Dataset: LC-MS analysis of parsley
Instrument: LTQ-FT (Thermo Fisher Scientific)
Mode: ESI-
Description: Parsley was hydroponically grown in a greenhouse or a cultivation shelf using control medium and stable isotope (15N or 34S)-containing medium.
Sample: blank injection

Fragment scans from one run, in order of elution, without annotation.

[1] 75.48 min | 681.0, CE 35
strong (>30%): 318.8 381.4 530.7 588.7 589.9 600.3 630.9 635.0 636.4 662.8
medium (5-30%): 332.2 430.7 510.0 582.3 594.9 598.8 611.8 640.8

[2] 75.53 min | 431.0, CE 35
strong (>30%): 168.9 385.2 386.2 387.1 403.0 412.6
medium (5-30%): 231.2 243.0 331.3 342.2 356.3 358.4 368.9 384.0 388.1 395.0 397.6 413.3

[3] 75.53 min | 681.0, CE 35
strong (>30%): 280.9 481.1 603.6 636.3 637.3 644.3 660.0 662.1 663.0
medium (5-30%): 382.4 422.4 431.2 462.7 491.1 524.0 577.1 651.3 653.5

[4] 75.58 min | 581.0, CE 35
strong (>30%): 219.0 269.0 281.1 331.1 381.0 543.3 553.2 562.5 563.2
medium (5-30%): 221.9 279.3 319.1 442.6 500.9 534.6 536.5 544.1 545.2

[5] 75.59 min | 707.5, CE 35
strong (>30%): 277.2 278.7 279.4
medium (5-30%): 280.4 331.3 446.3 456.2 457.2 547.5 624.2 625.0 634.8 659.6 661.7 663.1 664.4 672.2 690.4

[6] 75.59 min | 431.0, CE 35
strong (>30%): 281.1 385.3 412.4 413.2
medium (5-30%): 160.2 168.9 239.3 256.3 341.4 364.2 369.7 371.1 387.2 395.0 400.1 411.1 414.4 415.4

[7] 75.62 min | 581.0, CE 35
strong (>30%): 281.0 318.8 331.1 381.0 437.1 484.1 485.1 537.5 558.4 561.0 562.3
medium (5-30%): 269.0 279.1 496.0 534.6 544.9 563.5 580.7

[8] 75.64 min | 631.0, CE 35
strong (>30%): 331.1 415.3 431.2 441.4 547.1 571.3 584.3 586.3 594.4 612.1 612.9
medium (5-30%): 281.1 313.2 317.2 341.3 512.0 530.6 611.0

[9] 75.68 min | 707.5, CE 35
strong (>30%): 277.2 279.3
medium (5-30%): 445.2 447.5 455.2 661.0 686.9 688.8
weak (<5%): 275.0 427.1 446.9 456.3 464.1 529.6 659.0 663.1 671.4 687.9

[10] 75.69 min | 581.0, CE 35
strong (>30%): 281.1 331.0 381.0 537.1 561.9 562.7
medium (5-30%): 319.1 393.2 448.7 484.2 495.1 508.3 523.5 534.4 536.1 543.8 545.0 552.4

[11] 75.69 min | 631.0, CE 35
strong (>30%): 331.2 357.0 376.6 390.1 431.2 517.1 528.7 547.1 562.7 584.4 585.3 587.6 610.1 611.1
medium (5-30%): 269.2 281.2 602.0 616.3

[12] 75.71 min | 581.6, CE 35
strong (>30%): 219.1 281.1 331.1 381.0 430.9 535.2 537.3 563.2
medium (5-30%): 269.2 382.0 412.3 476.4 484.4 522.8 545.5 553.2 559.2 561.0
